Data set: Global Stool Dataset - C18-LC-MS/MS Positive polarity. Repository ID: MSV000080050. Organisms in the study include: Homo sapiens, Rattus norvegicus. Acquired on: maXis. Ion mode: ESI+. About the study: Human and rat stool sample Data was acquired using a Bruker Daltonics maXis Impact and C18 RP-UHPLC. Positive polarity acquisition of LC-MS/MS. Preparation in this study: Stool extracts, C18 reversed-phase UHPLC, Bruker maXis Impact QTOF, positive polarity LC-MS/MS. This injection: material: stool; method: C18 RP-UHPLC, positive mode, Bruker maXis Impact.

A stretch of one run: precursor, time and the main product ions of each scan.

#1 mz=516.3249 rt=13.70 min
      m/z intensità
 132.0434        79
 134.0584       269
 160.0379      1000
 161.0390       108
 178.0471       482
 179.0482        80
 196.0562       107
 212.2352        64
 238.0680       486
 358.3432        62

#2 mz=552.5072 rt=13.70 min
      m/z intensità
 133.0971        23
 532.4822       100
 533.4886        63
 534.4962       270
 534.5720        29
 535.5005       131
 550.4922       249
 550.5587        24
 550.6212        27
 552.5071      1000

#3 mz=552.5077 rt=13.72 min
      m/z intensità
 354.3112        24
 532.4854        67
 534.4968       270
 535.4980       149
 536.3915        20
 536.5060        38
 537.5065        21
 550.4899       239
 550.6176        20
 552.5074      1000

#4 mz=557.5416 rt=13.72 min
      m/z intensità
 119.0837       153
 278.2444       164
 282.2738       277
 372.2482       225
 535.4835       164
 537.5064       391
 538.5151       399
 554.5119      1000
 555.5201       598
 557.5383       827

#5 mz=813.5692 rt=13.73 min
      m/z intensità
 233.1797        98
 424.3136       146
 442.3255       840
 442.4348       111
 443.3263       281
 576.5164        89
 679.4442       102
 755.5562       147
 797.5712        90
 813.5714      1000

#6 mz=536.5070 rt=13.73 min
      m/z intensità
 280.2657       380
 336.7986       285
 363.7930       288
 426.7943       313
 474.3259       282
 477.4306       282
 518.4644       988
 519.4696       764
 521.4238       322
 534.4938      1000

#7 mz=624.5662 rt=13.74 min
      m/z intensità
 102.0537        39
 540.0010        21
 564.5455        20
 582.5543        21
 583.5580        11
 621.5364        14
 622.0232       228
 622.5455        25
 623.0254        42
 624.5658      1000

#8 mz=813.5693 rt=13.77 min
      m/z intensità
 175.1298        89
 186.1182        73
 389.2493       103
 424.3164       128
 442.3267       861
 443.3284       306
 623.4279        69
 753.5401        91
 795.5503       167
 813.5683      1000

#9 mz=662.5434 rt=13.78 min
      m/z intensità
 178.0471       122
 403.2553        56
 602.5235       155
 603.5275       121
 641.5066        68
 642.4973        54
 645.5604        62
 659.5075        74
 660.5567       140
 662.5438      1000

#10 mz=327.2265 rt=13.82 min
      m/z intensità
 118.9642        65
 157.0919        61
 211.1008        66
 227.0291        59
 229.8953        63
 235.8956        55
 236.0938        59
 243.8811        90
 325.2082        81
 327.2270      1000

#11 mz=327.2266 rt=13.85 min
      m/z intensità
 124.0893        76
 146.0616        74
 165.1126       103
 186.2177       117
 204.8603        78
 207.1255        89
 215.8841       141
 243.8838        76
 325.2087       202
 327.2263      1000

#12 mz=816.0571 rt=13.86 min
      m/z intensità
 175.1288        60
 186.1213        88
 389.2530        66
 442.3239        69
 447.2920        57
 505.3338        69
 563.3738        56
 621.4053        67
 813.5618       118
 816.0538      1000

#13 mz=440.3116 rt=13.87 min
      m/z intensità
 172.0737        91
 186.0531       244
 198.0529       297
 199.0571        82
 200.0689       171
 212.0696        67
 216.0627       255
 422.3017      1000
 423.3039       304
 440.3120       609

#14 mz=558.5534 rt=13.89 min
      m/z intensità
 121.0998        68
 196.0580        81
 278.2867        59
 296.3022        77
 405.3217        56
 414.4284        56
 544.4081       163
 545.4114        54
 556.5376       234
 558.5528      1000

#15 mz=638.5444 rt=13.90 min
      m/z intensità
 260.1631       137
 278.1728       298
 338.3132       170
 560.5067       131
 578.5278       173
 579.5192       134
 617.4951       157
 635.5020       345
 636.5239       330
 638.5458      1000

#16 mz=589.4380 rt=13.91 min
      m/z intensità
 570.4254      1000
 570.5402        45
 571.4272       386
 572.4329       113
 573.4440        42
 574.4567        57
 574.5356       102
 586.5735       139
 587.4399        45
 589.4359       113

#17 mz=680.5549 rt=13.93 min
      m/z intensità
 264.8409       142
 285.2517       191
 357.2726       272
 603.5225       161
 620.5409       219
 621.5366       303
 662.5404       286
 678.4388       187
 678.5482       179
 680.5522      1000

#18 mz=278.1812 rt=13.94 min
      m/z intensità
 105.0685       198
 149.0207      1000
 193.0937       172
 200.1380       179
 204.0900       200
 205.1012       254
 234.1268       544
 235.1323       166
 236.1365       176
 249.1483       250

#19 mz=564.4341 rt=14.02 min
      m/z intensità
 175.1294        90
 438.2876       117
 544.4121        91
 545.4245        95
 546.4254      1000
 547.4257       288
 548.4349       121
 562.5290       466
 562.5934        95
 564.4361       143

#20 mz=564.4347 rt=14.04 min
      m/z intensità
 171.1504        62
 181.1185        63
 238.0834        68
 439.7844        64
 544.4055        81
 546.4234      1000
 547.4322       396
 548.4350       333
 562.5316       362
 564.4352       154

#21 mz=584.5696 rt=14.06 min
      m/z intensità
 134.1084        17
 299.1333        36
 320.2877        17
 563.5216        17
 564.5414        21
 566.4701        20
 570.4274        64
 581.5361        30
 582.5541       356
 584.5712      1000

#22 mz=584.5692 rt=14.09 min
      m/z intensità
 157.1019        24
 299.1348        20
 320.2852        19
 542.4333        18
 566.5648        26
 570.4254        56
 581.5035        38
 582.3458        21
 582.5542       430
 584.5710      1000

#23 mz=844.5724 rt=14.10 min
      m/z intensità
 302.7144        87
 389.7708        64
 447.2917       147
 505.3309        76
 563.3727        74
 612.3311        73
 622.4147        99
 679.4510        75
 737.4880        86
 844.5743      1000

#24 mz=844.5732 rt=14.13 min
      m/z intensità
 175.1329       127
 313.1972       102
 389.2490        98
 447.2800        97
 505.3285        92
 563.3725       110
 564.3774        92
 621.4063        93
 738.4944       126
 844.5723      1000

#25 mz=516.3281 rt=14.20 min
      m/z intensità
 134.0586       163
 160.0376      1000
 161.0429        60
 178.0485       517
 179.0507        67
 196.0612        79
 238.0679       395
 238.1059        64
 239.0648        72
 513.4337        59

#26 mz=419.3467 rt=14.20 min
      m/z intensità
 141.0556       275
 153.0536      1000
 154.0549       202
 182.0906       134
 198.0918       140
 216.0826       132
 254.1815       140
 315.0912       148
 365.2409       369
 400.3626       136

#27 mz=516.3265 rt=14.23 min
      m/z intensità
 104.0461       119
 132.0421       240
 133.0471       141
 134.0577       334
 144.0579       134
 160.0372      1000
 161.0380       136
 178.0478       740
 196.0599       440
 238.0684       532

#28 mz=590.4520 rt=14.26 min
      m/z intensità
 142.9364       214
 331.2030       146
 570.4226       252
 572.4431      1000
 573.4438       232
 574.4587       119
 576.5035       171
 587.4468       154
 588.4400       238
 590.4519       216

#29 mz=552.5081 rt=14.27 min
      m/z intensità
 142.9338        41
 313.1791        71
 314.1830        28
 492.3701        33
 534.4995       191
 535.5010       126
 536.5118        37
 537.4283        25
 550.6304        30
 552.5095      1000

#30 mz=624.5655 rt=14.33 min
      m/z intensità
 102.0543       292
 351.9545        59
 475.9861        42
 477.9829        61
 540.0013       126
 541.0027        53
 622.0230      1000
 622.5414        58
 623.0236       291
 624.5660       371

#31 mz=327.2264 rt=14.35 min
      m/z intensità
  49.0624        79
 115.9633        93
 202.8588        80
 215.8886        91
 217.8835       109
 233.9011       176
 238.8744        93
 243.8792        88
 325.2123       136
 327.2257      1000

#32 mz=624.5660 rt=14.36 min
      m/z intensità
 102.0538       151
 291.9280        49
 351.9602        65
 475.9858        60
 477.9853        83
 540.0021       205
 621.5369        63
 622.0231      1000
 623.0261       236
 624.5663       293

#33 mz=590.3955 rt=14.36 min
      m/z intensità
 175.1309       242
 371.2078       148
 438.7801       157
 505.3256       187
 570.4269       452
 571.4237       228
 572.4401      1000
 573.4415       167
 587.4001       181
 590.3968       945

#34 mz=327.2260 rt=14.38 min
      m/z intensità
  97.1008        68
 126.9621        71
 160.9898        68
 215.8860       105
 220.8670       158
 224.8629        69
 233.8979       222
 238.8762        98
 325.2096       111
 327.2263      1000

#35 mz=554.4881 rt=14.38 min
      m/z intensità
 291.1328        24
 313.1817        71
 314.1819        26
 411.3692        24
 534.4977        55
 534.5860        25
 535.5033        42
 536.5092        41
 552.5085       240
 554.4897      1000

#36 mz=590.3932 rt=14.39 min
      m/z intensità
 389.2461       134
 563.3651       133
 570.4293       298
 572.4414       538
 573.4420       377
 574.4526       128
 576.4946       187
 588.4272       357
 588.5355       131
 590.3927      1000

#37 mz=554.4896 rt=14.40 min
      m/z intensità
 142.9371        26
 216.0945        39
 313.1794        28
 340.2931        47
 346.2636        32
 534.4974        95
 536.5142        49
 552.3490        49
 552.5084       290
 554.4892      1000

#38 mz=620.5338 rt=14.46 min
      m/z intensità
 331.9484        28
 393.9706        37
 413.9778        17
 415.9708        18
 475.9877        22
 477.9853        26
 539.9990        62
 541.0027        16
 558.0153        39
 620.5344      1000

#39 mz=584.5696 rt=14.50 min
      m/z intensità
 299.1407       150
 379.0114       122
 389.2521       175
 408.2487       135
 563.5281       204
 580.5230       155
 581.3626       204
 581.5338       471
 582.5525       604
 584.5727      1000

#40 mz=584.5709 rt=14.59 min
      m/z intensità
 200.0724       133
 299.1346       170
 563.5226       136
 566.4636       129
 570.4271       177
 581.4302       163
 581.5388       720
 582.5499      1000
 582.6210       149
 584.5719       873

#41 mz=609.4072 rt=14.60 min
      m/z intensità
 175.1313       127
 257.0168       145
 381.2558       136
 447.3000       180
 548.4813       162
 550.4912       323
 552.5015       129
 589.4773       161
 607.4902       171
 609.4082      1000

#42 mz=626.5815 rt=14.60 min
      m/z intensità
 102.0524       280
 174.0686       154
 207.0973       133
 623.0355       158
 623.3761       496
 624.0826       180
 624.3755       140
 624.5646       515
 624.7546       188
 626.5803      1000

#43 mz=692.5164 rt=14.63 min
      m/z intensità
 111.0381        82
 160.0362       264
 178.0457       317
 179.0501       132
 196.0581      1000
 196.9609        76
 197.0659       118
 279.1761        92
 411.2668       106
 692.5207       206

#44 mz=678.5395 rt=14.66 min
      m/z intensità
 164.9380        75
 305.2443        70
 315.1973        69
 368.2648        70
 371.2421        78
 377.2654       123
 378.2717        97
 601.5117        89
 661.5259        83
 678.5414      1000

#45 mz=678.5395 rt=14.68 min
      m/z intensità
 295.3077        54
 377.2639       163
 442.3225        81
 511.5096        65
 618.5175        56
 618.5568        61
 660.5209       177
 661.5346        78
 675.5058        71
 678.5387      1000

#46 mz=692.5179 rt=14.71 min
      m/z intensità
 132.0453        60
 134.0588        81
 178.0471       147
 196.0583      1000
 196.1026        61
 197.0617       257
 201.1193        57
 209.2683        63
 356.2614        82
 692.5178       337

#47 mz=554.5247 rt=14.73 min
      m/z intensità
 142.9365        55
 179.0619        50
 343.1662        51
 418.2374        63
 536.5167       222
 537.5167        86
 538.5171        57
 551.3534        51
 552.5088       140
 554.5228      1000

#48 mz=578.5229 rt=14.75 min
      m/z intensità
 352.2925        25
 421.2428        26
 518.4731        46
 519.4689        50
 560.5112       209
 561.5161        71
 562.5270       139
 563.5337        49
 576.4667        29
 578.5237      1000

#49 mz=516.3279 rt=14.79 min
      m/z intensità
 132.0434       129
 134.0587       310
 160.0378       776
 161.0363       125
 178.0473       792
 179.0508       191
 196.0562       169
 238.0688      1000
 255.1337       143
 514.3190       123

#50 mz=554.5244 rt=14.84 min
      m/z intensità
 339.2299        51
 439.8428        46
 476.1684        43
 527.8304        48
 536.5174       180
 537.5145        63
 538.5185        71
 552.3584        75
 552.5098       176
 554.5247      1000

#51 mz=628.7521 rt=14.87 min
      m/z intensità
 102.0568       148
 136.0607        74
 240.0845        76
 400.2641        83
 409.2761        78
 474.3001       106
 584.3522        82
 625.3763        99
 626.5831       212
 628.7524      1000

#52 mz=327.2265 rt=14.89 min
      m/z intensità
  88.1226       129
 117.9594       132
 210.8804       162
 215.8918       274
 228.8921       222
 243.8808       152
 261.8952       146
 263.8885       153
 325.2134       207
 327.2272      1000

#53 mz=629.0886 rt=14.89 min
      m/z intensità
 351.1326       159
 409.2601       225
 410.2880       173
 474.3062       268
 496.3262       207
 496.8257       295
 525.3409       223
 626.5738       368
 627.5817       368
 629.0922      1000

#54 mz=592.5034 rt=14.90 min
      m/z intensità
 265.0938       135
 351.1103       114
 443.1512       114
 532.4846      1000
 532.5618       119
 533.4835       372
 572.4482       320
 573.4407       138
 574.4562       212
 592.5043       753

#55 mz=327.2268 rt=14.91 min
      m/z intensità
 179.0860        75
 192.8732        82
 215.8883       151
 222.8607       137
 228.8940        89
 233.8953       107
 235.8967        83
 261.8917       120
 325.2128        93
 327.2265      1000

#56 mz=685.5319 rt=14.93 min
      m/z intensità
 134.0602       117
 165.0175       139
 205.0998       119
 240.0198       131
 580.6918       123
 682.5056       268
 682.5388       322
 683.3869       160
 683.5232       178
 685.5317      1000

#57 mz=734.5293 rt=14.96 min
      m/z intensità
 134.0588       229
 160.0378       428
 161.0407       155
 174.0782       203
 178.0473       368
 196.0599       128
 238.0693      1000
 239.0716       196
 361.2276       155
 734.5302       250

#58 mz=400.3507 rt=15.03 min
      m/z intensità
 187.0380       106
 193.1217       111
 231.9950       101
 339.3475       109
 340.2924       165
 355.2603       103
 358.3090       139
 384.3201       168
 398.3417       135
 400.3520      1000

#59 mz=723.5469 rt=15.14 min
      m/z intensità
 206.0889        72
 300.2198        66
 315.2015        66
 359.2807        80
 361.2661        85
 445.2945       253
 446.3203        98
 556.3139        78
 608.7618        69
 723.5464      1000

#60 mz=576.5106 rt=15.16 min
      m/z intensità
 121.0682       134
 248.2065       114
 301.1086       121
 493.2316       118
 535.8911       131
 560.5104       239
 561.5225       136
 562.5296       353
 574.3952       143
 576.5096      1000

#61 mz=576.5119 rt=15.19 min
      m/z intensità
 115.9616        99
 133.0795       101
 230.1976       102
 244.7333       110
 339.1103       116
 381.2836        98
 560.5165       251
 562.5308       405
 573.3972       112
 576.5107      1000

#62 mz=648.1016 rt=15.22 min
      m/z intensità
 438.2840       233
 447.2827       207
 467.8068       252
 497.3230       173
 505.3350       211
 554.3781       188
 563.8836       178
 612.9088       166
 621.4185       202
 648.1044      1000

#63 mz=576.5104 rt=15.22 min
      m/z intensità
 136.0424        88
 162.0944        83
 317.8719        83
 502.8044        99
 558.5124        90
 560.5176       259
 562.5349       328
 573.4009        84
 574.4919        84
 576.5103      1000

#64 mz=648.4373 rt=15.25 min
      m/z intensità
 233.1745       114
 234.1803        77
 313.1975        95
 341.7285        79
 438.2817        73
 463.3102        74
 496.3279        69
 563.3731        83
 646.5096        72
 648.4360      1000

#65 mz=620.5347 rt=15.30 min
      m/z intensità
 289.1547       122
 413.9768       146
 419.3691       115
 477.9847       154
 540.0035       194
 558.4987       167
 560.5164      1000
 561.5136       204
 562.5263       160
 620.5347       836

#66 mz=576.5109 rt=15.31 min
      m/z intensità
 191.0341        20
 322.0892        20
 327.2379        29
 402.2959        26
 403.3372        21
 454.4162        22
 508.4142        23
 560.5172        25
 562.5381        43
 576.5104      1000

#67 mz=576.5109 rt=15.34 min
      m/z intensità
 343.2252        18
 382.2508        18
 412.0946        21
 452.7903        19
 562.5234        30
 563.4218        18
 572.3693        18
 573.2911        18
 573.4031        22
 576.5103      1000

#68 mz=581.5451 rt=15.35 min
      m/z intensità
 297.1177       100
 298.2535        89
 561.5107       103
 562.5336       509
 563.5384       188
 578.5224       269
 579.3448       374
 579.4040       112
 579.5265       212
 581.5441      1000

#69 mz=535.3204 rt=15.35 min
      m/z intensità
 123.0689       103
 140.0829       118
 270.9649       108
 318.7884       193
 363.7809       111
 381.8001       171
 396.0845       103
 409.1781       106
 426.7926       108
 535.3203      1000

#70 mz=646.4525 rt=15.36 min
      m/z intensità
  91.1127      1000
 175.1323       871
 273.1859       607
 342.2191       562
 371.2405       680
 389.2479       573
 447.2888       668
 525.3647       573
 554.3615       663
 563.3631       624

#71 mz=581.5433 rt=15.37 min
      m/z intensità
 278.2937        86
 561.1584        79
 562.5300       342
 563.5298       101
 564.5334       140
 576.7283        74
 578.5181       400
 579.3463       305
 579.5214       121
 581.5422      1000

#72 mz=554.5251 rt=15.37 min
      m/z intensità
 118.9776        82
 136.0701        76
 267.1207        71
 277.0847        85
 494.4648       144
 495.4679        78
 536.5207       212
 551.3490        78
 552.4977       128
 554.5237      1000

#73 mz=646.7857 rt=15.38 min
      m/z intensità
 313.2002       428
 380.2435       714
 389.2405       749
 409.2640       588
 438.2850      1000
 438.7867       577
 496.9025       457
 505.3290       714
 621.4135       491
 642.8658       497

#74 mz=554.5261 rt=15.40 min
      m/z intensità
 128.0625       100
 165.0881        97
 285.0931        89
 420.7181        99
 443.1774        93
 513.2708        89
 536.5126       142
 537.5178       227
 551.5004       150
 554.5252      1000

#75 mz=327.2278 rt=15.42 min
      m/z intensità
 115.9630       198
 215.8880       250
 220.8643       153
 222.8603       238
 230.8866       175
 233.8614       175
 233.8990       395
 243.8836       244
 261.8938       210
 327.2266      1000

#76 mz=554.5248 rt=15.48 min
      m/z intensità
 129.0723        79
 158.9617        74
 330.9464        73
 339.2863        81
 409.2148        85
 536.5089       221
 537.6186        79
 552.4921        74
 552.5305        78
 554.5227      1000

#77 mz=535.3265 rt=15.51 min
      m/z intensità
  96.9642       120
 234.9359       103
 318.7913       121
 377.1579       155
 381.7988       247
 401.2603       100
 469.7904       103
 520.4200       145
 533.3782       149
 535.3192      1000

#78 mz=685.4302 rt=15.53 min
      m/z intensità
 327.2361        76
 389.2001        81
 431.2866        52
 505.2687        53
 526.9338        59
 681.6318        56
 682.1508        96
 683.1183        57
 683.4420       110
 685.4315      1000

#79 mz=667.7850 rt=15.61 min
      m/z intensità
 203.1100       107
 372.2497       139
 380.2470       109
 435.2840       126
 447.2931       142
 447.3642       109
 466.8097       128
 467.3158       110
 563.3646       128
 667.7873      1000

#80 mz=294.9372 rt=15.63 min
      m/z intensità
 115.9635      1000
 116.9709       131
 117.9583       939
 119.9552       367
 211.9413       152
 213.9451       124
 213.9739       127
 229.9583       180
 231.9515       156
 247.9626       172

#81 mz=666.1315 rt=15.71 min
      m/z intensità
 331.2018       572
 375.1001       468
 380.2471       613
 438.2861       665
 447.2944       595
 467.3076      1000
 496.8221       538
 497.8400       538
 505.3270       873
 621.4103       804

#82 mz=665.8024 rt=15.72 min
      m/z intensità
 186.1231       613
 342.2224       744
 409.2678       519
 447.2874      1000
 467.3038       639
 468.3185       471
 496.3268       613
 496.8263       565
 551.3205       544
 621.4155       812

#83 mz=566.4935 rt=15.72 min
      m/z intensità
 174.0553       101
 368.0575       106
 506.4681      1000
 507.4698       348
 524.4795       106
 524.6056       131
 548.4424       139
 563.3664       172
 564.3671       107
 566.4888       923

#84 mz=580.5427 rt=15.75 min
      m/z intensità
 208.9245        89
 286.2663        99
 445.1683       110
 501.2162        86
 519.4918       149
 522.2817        85
 560.5113       177
 562.5264       118
 578.5269       341
 580.5457      1000

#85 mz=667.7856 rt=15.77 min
      m/z intensità
 186.1269        56
 380.2442        58
 390.2446        45
 400.2687        47
 409.2629        58
 438.2825        83
 467.8167        47
 563.3698        55
 564.3806        48
 667.7883      1000

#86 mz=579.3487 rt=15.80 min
      m/z intensità
 140.0811       138
 337.9522       155
 467.3730       124
 560.5226       231
 562.5356       409
 576.5118       424
 577.3661       169
 577.4640       140
 577.5193       357
 579.3476      1000

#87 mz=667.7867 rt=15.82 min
      m/z intensità
 233.1694        66
 313.1974        52
 380.2536        63
 389.2464        66
 438.2171        44
 467.3066        72
 496.3255        69
 524.3554        55
 525.3527        59
 667.7866      1000

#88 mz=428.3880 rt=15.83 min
      m/z intensità
 107.9232       149
 175.0060       118
 201.1208       139
 278.0396       116
 280.1283       120
 302.0425       124
 368.3246       128
 373.3275       118
 385.2893       141
 428.3878      1000

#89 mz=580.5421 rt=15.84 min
      m/z intensità
 158.9671       262
 227.0829       159
 315.1678       176
 429.4936       157
 464.4467       172
 562.5258       279
 577.5131       272
 578.4553       174
 578.5348       348
 580.5438      1000

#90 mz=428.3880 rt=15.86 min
      m/z intensità
 149.0981       113
 165.0976       100
 176.1096       121
 199.0000       115
 207.9518       136
 215.1534       113
 339.1885       102
 380.3232       133
 413.3708       128
 428.3885      1000

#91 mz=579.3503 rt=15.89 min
      m/z intensità
 195.0754       114
 206.0444       123
 315.2669       130
 328.2240       145
 377.2595       116
 560.5054       161
 562.5353       161
 576.5120       235
 577.5169       250
 579.3497      1000

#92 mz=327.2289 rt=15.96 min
      m/z intensità
 115.9639       266
 192.8698       202
 215.8884       241
 220.8709       149
 230.8858       122
 233.8986       197
 243.8813       132
 258.8864       131
 325.2126       121
 327.2288      1000

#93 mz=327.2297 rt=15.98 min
      m/z intensità
 115.9640       132
 194.8682       138
 210.8840       115
 215.8867       142
 220.8657       125
 228.8928       161
 233.9012       205
 261.8869       174
 325.2121       158
 327.2303      1000

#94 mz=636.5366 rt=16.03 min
      m/z intensità
 131.0133        63
 459.2452        75
 574.4972       124
 574.5309       288
 575.5318        95
 576.5129      1000
 577.5195       291
 578.5153       295
 634.5532       353
 634.6546        85

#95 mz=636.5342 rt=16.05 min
      m/z intensità
 158.9616       122
 574.0146       118
 574.5008       201
 574.5319       248
 575.5312       162
 576.5130      1000
 576.6008        89
 577.5159       611
 578.5173       115
 634.5515       272

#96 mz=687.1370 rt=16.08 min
      m/z intensità
 215.1380       122
 313.1957       126
 380.2505       133
 389.2509        85
 409.2746       120
 447.2949        89
 496.3242       117
 525.3516        92
 545.8812        76
 687.1334      1000

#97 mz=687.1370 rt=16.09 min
      m/z intensità
 158.9646        71
 342.2130        81
 351.2216        77
 380.7589        74
 389.2464        88
 447.2890        74
 496.3289        71
 505.3421        67
 679.4479        74
 687.1365      1000

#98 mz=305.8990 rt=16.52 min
      m/z intensità
 131.9704       242
 143.8563       278
 156.8669       232
 172.8613      1000
 173.8676       300
 190.8724       491
 202.8735       309
 208.8823       853
 219.8778       270
 226.8923       597

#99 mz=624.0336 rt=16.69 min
      m/z intensità
 477.9881        57
 540.0062       135
 558.0166        56
 622.0290      1000

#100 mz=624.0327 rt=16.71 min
      m/z intensità
 477.9857        60
 540.0051       121
 558.0156        44
 622.0293      1000

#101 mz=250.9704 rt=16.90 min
      m/z intensità
  97.9908       252
 113.9595       121
 115.9587      1000
 117.9574       166
 126.9473       111
 133.9698       283
 146.0171       123
 164.9997       121
 201.0080       112
 226.8943       114

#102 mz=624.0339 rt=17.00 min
      m/z intensità
 393.9684        41
 475.9907        42
 477.9889        77
 540.0048       125
 558.0146        45
 622.0287      1000
